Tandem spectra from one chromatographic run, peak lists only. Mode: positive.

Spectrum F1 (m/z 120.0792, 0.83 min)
dominant (30-100%): [96.993 120.079]
minor (0-10%): [78.982 93.070 97.995 102.969 118.063]

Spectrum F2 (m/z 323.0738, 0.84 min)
dominant (30-100%): [84.043 130.049 158.058]
intermediate (10-30%): [76.021 76.038 85.028 145.987 146.057 173.069 179.046 199.067 202.049 210.010 212.042 259.072 261.088 266.990 281.074 292.049 302.069 321.114]
minor (0-10%): [159.063 163.072 196.056 199.044 242.992 299.083 315.055]

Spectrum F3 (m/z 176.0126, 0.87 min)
dominant (30-100%): [84.958 129.023 138.945 150.016 156.970 157.958 158.972 159.116 159.969 164.022 165.033]

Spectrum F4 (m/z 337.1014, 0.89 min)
dominant (30-100%): [337.100]
intermediate (10-30%): [129.017 186.020 221.120 234.071 271.038 307.012 332.944 335.068]
minor (0-10%): [101.055 123.024 138.056 139.071 173.046 177.063 185.056 197.008 217.009 223.063 251.927 258.896 277.882 288.066 289.985 294.906 295.047 298.985 306.975]

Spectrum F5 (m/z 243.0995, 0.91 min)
dominant (30-100%): [189.052 201.054 229.083]
intermediate (10-30%): [131.052 138.028 143.016 146.952 150.046 159.001 159.020 159.046 167.003 174.047 175.031 177.077 185.042 187.040 198.139 200.055 201.031 205.961 207.057 208.027 211.051 212.042 212.909 224.119 226.071]

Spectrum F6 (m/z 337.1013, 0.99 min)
dominant (30-100%): [337.099]
intermediate (10-30%): [129.071 275.033 295.081 319.103 335.030]
minor (0-10%): [105.035 160.015 167.022 175.036 194.997 200.019 222.988 247.009 251.088 260.910 272.099 277.910 280.012 290.110 292.082 298.849 302.972 308.898 319.918 324.050 329.393 335.083]

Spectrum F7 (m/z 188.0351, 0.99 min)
dominant (30-100%): [188.036]
intermediate (10-30%): [170.025]
minor (0-10%): [120.975 128.954 132.009 141.008 142.965 143.036 152.020 158.977 159.965 160.029 163.940 177.025]

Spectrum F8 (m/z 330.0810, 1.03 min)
dominant (30-100%): [120.043 121.027]
intermediate (10-30%): [139.036 149.058 162.019 265.029 310.043 312.065]
minor (0-10%): [120.906 127.042 199.036 200.095 215.051 225.088 227.994 228.013 232.031 235.084 239.073 240.060 248.100 254.053 284.051 287.089 287.924 307.080 315.063 317.975]

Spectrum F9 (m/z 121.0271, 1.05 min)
dominant (30-100%): [121.028]
intermediate (10-30%): [96.993]
minor (0-10%): [78.983 110.005 115.001]

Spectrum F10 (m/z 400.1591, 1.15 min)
dominant (30-100%): [121.063 400.159]
intermediate (10-30%): [152.105]
minor (0-10%): [81.033 85.023 105.032 109.028 122.067 127.036 145.047 147.043 149.058 187.059 194.112 215.012 268.102 281.026 297.028 314.156 315.158 356.165 357.167 357.980 391.089]

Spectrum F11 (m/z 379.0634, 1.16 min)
dominant (30-100%): [233.025 379.062]
intermediate (10-30%): [105.034 109.063 137.061 152.042 215.033 226.019 241.048 242.060 272.072 278.037 281.065 297.019 361.101]
minor (0-10%): [104.969 171.020 232.085 241.106 243.040 326.026 331.811 344.071 354.866 361.129 366.023 377.043 377.127]

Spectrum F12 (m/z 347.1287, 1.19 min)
dominant (30-100%): [225.076 347.130]
intermediate (10-30%): [155.068 183.063]
minor (0-10%): [81.031 121.023 121.100 123.041 130.051 146.061 171.040 182.076 188.040 209.007 226.077 227.980 229.035 234.078 258.148 261.023 270.046 273.035 285.118 303.091 319.048 340.991 345.110 345.218]

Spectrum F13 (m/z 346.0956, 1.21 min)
dominant (30-100%): [183.065 225.072]
intermediate (10-30%): [155.071]
minor (0-10%): [81.031 122.024 123.047 140.045 147.040 151.004 163.141 165.082 173.060 184.101 186.177 191.059 219.021 226.083 226.119 228.037 231.066 276.053 283.102 296.076 317.046 318.121 327.102 331.108 344.099]

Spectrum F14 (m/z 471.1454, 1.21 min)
dominant (30-100%): [471.146]
intermediate (10-30%): [85.030]
minor (0-10%): [83.047 121.058 144.101 148.072 160.074 175.046 185.093 202.013 202.081 218.957 237.028 243.092 248.091 254.120 275.063 291.073 291.133 325.087 337.093 338.108 347.194 385.038 404.167 468.121 469.102 469.151]

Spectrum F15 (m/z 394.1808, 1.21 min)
dominant (30-100%): [234.073 308.170]
intermediate (10-30%): [147.041 175.061 290.159 309.170]
minor (0-10%): [91.055 128.105 146.113 155.075 159.048 170.049 188.105 203.035 234.031 248.139 248.156 271.059 285.096 308.214 315.070 333.072 348.136 354.836 367.064 376.229 392.096 392.125]

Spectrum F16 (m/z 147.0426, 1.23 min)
dominant (30-100%): [147.042]
intermediate (10-30%): [119.048]
minor (0-10%): [91.052 119.026 120.052 130.004 130.089]

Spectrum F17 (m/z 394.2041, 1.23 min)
dominant (30-100%): [308.169 394.205]
intermediate (10-30%): [147.041 171.065 248.149 290.158 309.173]
minor (0-10%): [85.027 86.028 128.106 130.048 144.044 144.098 146.115 148.042 203.034 218.132 229.080 234.049 234.077 243.071 246.076 259.034 259.105 275.145 292.086 348.122 375.111]

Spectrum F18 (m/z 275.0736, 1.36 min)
dominant (30-100%): [172.095]
intermediate (10-30%): [83.046 128.062 130.048 136.070 144.100 167.067 171.079 175.004 177.049 181.114 185.065 217.115 218.083 228.083 229.081 234.954 236.228 239.085 252.958 253.060]
minor (0-10%): [153.089 160.085 213.040 241.013 248.059 251.989 256.040]

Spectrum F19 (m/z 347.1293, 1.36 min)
dominant (30-100%): [347.130]
intermediate (10-30%): [147.045 166.046 301.128]
minor (0-10%): [105.031 119.050 125.021 165.091 175.040 183.060 185.076 205.082 207.071 223.049 232.989 251.009 252.024 263.104 266.323 275.036 285.020 289.060 293.107 294.093 314.063 327.095 330.140 331.097]

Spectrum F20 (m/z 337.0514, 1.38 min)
dominant (30-100%): [147.043 337.051]
minor (0-10%): [105.031 109.065 119.047 134.022 148.048 150.092 163.134 163.148 165.028 194.057 197.014 217.023 217.062 249.134 280.114 281.100 307.040 312.068 316.099 317.049 317.118 318.014 319.049 329.129 335.079 335.140]

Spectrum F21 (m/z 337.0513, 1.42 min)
dominant (30-100%): [337.051]
intermediate (10-30%): [153.046 263.083 271.066 312.161]
minor (0-10%): [160.997 167.068 169.049 171.111 174.115 174.968 186.022 186.056 199.072 199.102 215.017 228.084 239.067 241.088 260.060 293.074 299.108 312.928 315.099 317.118 319.116 322.090 328.054]

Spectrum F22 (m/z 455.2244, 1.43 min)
dominant (30-100%): [455.221]
intermediate (10-30%): [453.226]
minor (0-10%): [112.072 121.063 127.039 139.004 140.066 145.048 147.041 151.035 168.070 172.064 203.051 206.050 219.178 237.179 242.079 272.037 272.245 309.142 351.145 417.111 419.084 420.068 436.089 452.152 452.722 453.124]

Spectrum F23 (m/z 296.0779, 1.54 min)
dominant (30-100%): [163.038 273.061]
intermediate (10-30%): [219.019 237.029 264.055 291.035]
minor (0-10%): [81.033 112.990 119.052 143.001 149.013 161.010 164.041 170.023 179.022 185.010 191.030 200.028 201.001 203.022 220.021 221.038 255.016 255.047 274.066 282.067 285.067 287.052]

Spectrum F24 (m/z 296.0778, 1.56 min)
dominant (30-100%): [105.032 163.040 273.063]
minor (0-10%): [77.018 77.039 85.025 95.051 97.967 100.973 123.043 124.989 143.002 148.813 178.193 179.033 203.025 213.045 237.030 250.041 255.049 255.307 263.018 264.050 273.029 285.065 289.825 291.041 294.075]

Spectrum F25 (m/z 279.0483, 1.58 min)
dominant (30-100%): [105.032]
intermediate (10-30%): [147.048 175.152 181.013 234.041 246.033 279.052]
minor (0-10%): [107.049 141.975 148.044 164.041 164.992 165.022 168.028 183.047 190.051 193.079 202.055 217.129 218.756 232.116 236.063 255.003 259.035 261.129 264.055 267.071 277.144]

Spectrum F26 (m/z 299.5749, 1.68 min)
dominant (30-100%): [193.048 279.059]
intermediate (10-30%): [85.025 127.030 128.985 138.068 152.106 161.012 176.034 179.028 188.048 191.111 198.991 201.014 224.104 233.038 237.076 239.020 251.118 252.005 254.045 262.144 267.033 273.016 287.059 288.082 294.036]
minor (0-10%): [278.037]

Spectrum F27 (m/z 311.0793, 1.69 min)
dominant (30-100%): [279.065]
intermediate (10-30%): [85.029 105.034 189.050 193.048 220.063 230.069 247.038 288.060 291.104 292.100]
minor (0-10%): [106.039 121.026 127.039 129.043 140.069 145.095 149.004 168.058 192.040 196.082 239.154 240.063 247.116 248.066 280.062 309.171 311.079]

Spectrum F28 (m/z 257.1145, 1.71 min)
dominant (30-100%): [121.064 218.080 257.114]
intermediate (10-30%): [173.082 200.070]
minor (0-10%): [77.033 81.031 91.053 93.073 122.064 123.068 145.103 148.039 152.089 169.032 172.072 174.088 176.075 183.042 189.053 202.086 203.181 216.123 217.049 219.087 222.068 229.045 241.082]

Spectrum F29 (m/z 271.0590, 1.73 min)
dominant (30-100%): [91.052 246.040 264.053 271.061]
intermediate (10-30%): [134.045 212.038 252.086]
minor (0-10%): [76.036 88.039 116.032 160.994 165.008 167.066 190.001 192.030 203.036 208.014 222.053 228.034 229.034 234.071 235.079 237.049 247.045 253.089 254.089 265.053 267.099]

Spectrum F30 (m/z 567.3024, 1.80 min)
dominant (30-100%): [133.047 201.160 203.177 219.172]
intermediate (10-30%): [115.039 152.103 159.113 160.122 175.039 187.148 202.163 207.060 220.171 233.080 237.183 259.081 337.101 381.223]
minor (0-10%): [121.063 179.141 221.191 351.206 370.136 408.144 422.224 513.260 564.239 565.195]

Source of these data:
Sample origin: Citrus sinensis
Mass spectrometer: maXis 4G
Preparation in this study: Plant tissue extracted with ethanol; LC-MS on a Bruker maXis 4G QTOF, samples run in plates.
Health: Unclassified
Hlb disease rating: 2
Strain: Parson Brown
Genotype: rootstock: Sour Orange
Material: Leaf
Dataset: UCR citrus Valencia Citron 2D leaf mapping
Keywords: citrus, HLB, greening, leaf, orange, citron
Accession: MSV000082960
